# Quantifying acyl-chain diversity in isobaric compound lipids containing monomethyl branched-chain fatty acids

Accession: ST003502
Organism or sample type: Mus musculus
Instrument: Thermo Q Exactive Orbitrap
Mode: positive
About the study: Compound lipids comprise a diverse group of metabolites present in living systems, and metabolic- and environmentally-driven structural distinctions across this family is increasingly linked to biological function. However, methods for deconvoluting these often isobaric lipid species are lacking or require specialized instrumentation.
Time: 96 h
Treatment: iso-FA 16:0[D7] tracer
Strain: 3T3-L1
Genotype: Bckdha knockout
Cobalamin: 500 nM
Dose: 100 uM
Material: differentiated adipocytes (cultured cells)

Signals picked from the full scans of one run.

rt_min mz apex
20.07 220.694 3.9e5
20.07 756.589 3.9e5
20.10 727.546 1.6e6
20.10 775.632 1.5e6
20.10 1596.193 1.3e6
20.10 778.568 6.9e5
20.10 1502.113 3.7e5
20.12 753.560 1.4e6
20.13 1620.191 8.2e5
20.13 1222.345 4.9e5
20.13 651.534 4.0e5
20.13 1602.143 3.4e5
20.13 1220.346 2.9e5
20.15 1552.131 8.8e5
20.15 706.573 6.3e5
20.15 1535.179 3.0e5
20.16 832.582 3.6e6
20.16 820.643 3.3e6
20.16 712.527 1.2e6
20.16 783.636 1.0e6
20.16 889.580 7.0e5
20.16 906.606 5.5e5
20.16 858.597 4.9e5
20.16 848.557 2.9e5
20.18 733.588 8.6e5
20.18 814.532 7.3e5
20.18 730.538 6.0e5
20.18 748.656 4.2e5
20.18 842.624 4.0e5
20.19 738.543 3.1e6
20.19 560.501 2.8e6
20.19 816.608 1.1e6
20.19 625.624 9.5e5
20.19 587.464 7.5e5
20.19 264.268 7.5e5
20.19 797.581 6.3e5
20.19 639.639 4.3e5
20.19 802.617 4.2e5
20.19 611.607 3.6e5
20.19 1098.013 3.0e5
20.19 502.498 2.9e5
20.20 911.562 3.7e5
20.20 950.777 3.7e5
20.20 582.556 3.5e5
20.20 803.663 3.4e5
20.22 692.522 9.5e5
20.22 584.561 7.9e5
20.22 732.588 4.7e5
20.23 684.203 1.8e6
20.23 776.559 1.2e6
20.23 608.524 1.1e6
20.23 777.649 1.0e6
20.23 779.603 6.5e5
20.23 613.480 2.9e5
20.25 808.582 3.5e6
20.25 747.600 1.6e6
20.26 772.525 6.7e5
20.26 696.650 3.7e5
20.28 766.535 1.5e6
20.28 790.571 1.3e6
20.28 724.612 7.7e5
20.28 845.676 3.8e5
20.28 786.661 3.5e5
20.28 1511.210 3.4e5
20.28 1530.148 3.0e5
20.29 726.543 3.6e6
20.29 819.659 2.0e6
20.29 740.520 1.9e6
20.29 750.587 1.5e6
20.29 781.644 1.1e6
20.29 818.605 8.7e5
20.29 603.534 6.8e5
20.29 816.586 3.9e5
20.29 1504.134 3.5e5
20.31 728.603 2.7e6
20.31 632.525 4.0e5
20.31 1462.086 3.8e5
20.31 805.643 3.1e5
20.31 566.551 2.9e5
20.32 577.519 1.8e6
20.32 710.593 1.6e6
20.32 546.524 9.0e5
20.32 564.535 6.5e5
20.32 1436.070 6.0e5
20.32 824.614 4.7e5
20.32 548.540 4.1e5
20.33 759.602 2.3e6
20.33 1486.084 1.8e6
20.33 1512.098 5.7e5
20.33 1508.066 4.8e5
20.33 1554.148 4.2e5
20.33 801.649 2.9e5
20.35 1536.099 2.1e6
20.35 627.534 1.8e6
20.35 688.527 5.8e5
20.35 855.658 5.5e5
20.35 714.543 3.5e5
20.35 870.660 3.5e5
20.36 862.632 7.8e5
20.36 869.674 7.4e5
20.36 783.603 6.7e5
20.36 1558.081 5.2e5
20.36 1562.113 3.7e5
20.36 1501.132 3.3e5
20.38 809.651 8.7e5
20.38 822.636 6.9e5
20.39 733.621 3.1e6
20.39 816.551 5.4e5
20.41 836.616 2.6e6
20.41 800.614 1.2e6
20.41 665.584 7.7e5
20.41 814.560 3.1e5
20.42 605.549 9.9e5
20.44 740.556 2.6e6
20.44 575.464 3.2e5
20.45 834.598 1.7e6
20.45 792.587 6.5e5
20.45 798.669 4.3e5
20.46 766.572 2.0e6
20.46 776.606 1.8e6
20.46 796.579 1.6e6
20.46 761.618 6.0e5
20.46 1296.363 3.9e5
20.48 803.542 4.3e5
20.48 1294.365 2.9e5
20.49 540.534 1.7e6
20.49 766.535 9.8e5
20.49 735.602 4.7e5
20.49 601.480 3.0e5
20.51 819.660 2.8e6
20.51 761.587 2.7e6
20.51 732.552 2.4e6
20.51 778.572 2.3e6
20.51 751.563 1.2e6
20.51 741.612 1.2e6
20.51 734.566 1.1e6
20.51 782.567 1.1e6
20.51 758.567 1.0e6
20.51 810.599 9.5e5
20.51 775.546 8.8e5
20.51 767.628 6.8e5
20.51 820.620 6.5e5
20.51 745.621 6.3e5
20.51 703.574 5.4e5
20.51 782.605 5.0e5
20.51 739.597 3.8e5
20.51 816.587 3.7e5
20.51 739.633 3.4e5
20.52 756.553 1.1e6
20.52 729.552 5.0e5
20.52 683.571 4.5e5
20.52 631.564 3.8e5
20.54 748.525 2.7e6
20.55 798.541 5.6e5
20.55 1478.092 3.9e5
20.55 798.656 3.7e5
20.55 585.524 3.1e5
20.56 559.517 3.7e6
20.56 282.279 3.6e6
20.56 598.504 3.2e6
20.56 596.609 2.9e6
20.56 768.587 2.2e6
20.56 774.542 1.7e6
20.56 581.572 1.3e6
20.56 281.295 9.0e5
20.56 742.570 8.6e5
20.56 1096.046 6.6e5
20.56 575.491 5.5e5
20.56 595.588 5.4e5
20.56 731.569 4.8e5
20.56 572.488 3.8e5
20.56 1074.063 3.5e5
20.56 770.509 3.4e5
20.56 603.459 3.3e5
20.58 652.551 2.5e6
20.58 759.602 2.3e6
20.58 680.581 6.7e5
20.58 666.566 6.7e5
20.58 353.268 5.3e5
20.58 708.613 3.2e5
20.59 658.540 1.6e6
20.59 629.475 1.6e6
20.59 663.495 7.3e5
20.59 684.553 4.5e5
20.59 645.448 3.9e5
20.59 694.598 3.7e5
20.61 785.618 6.5e5
20.61 781.587 4.0e5
20.62 794.568 1.7e6
20.62 1263.830 3.9e5
20.62 758.570 3.5e5
20.62 648.675 3.1e5
20.64 768.638 1.2e6
20.64 532.439 9.5e5
20.64 735.660 6.5e5
20.64 860.614 5.5e5
20.64 807.600 4.8e5
20.64 1285.812 3.0e5
20.64 715.548 3.0e5
20.65 736.608 2.5e6
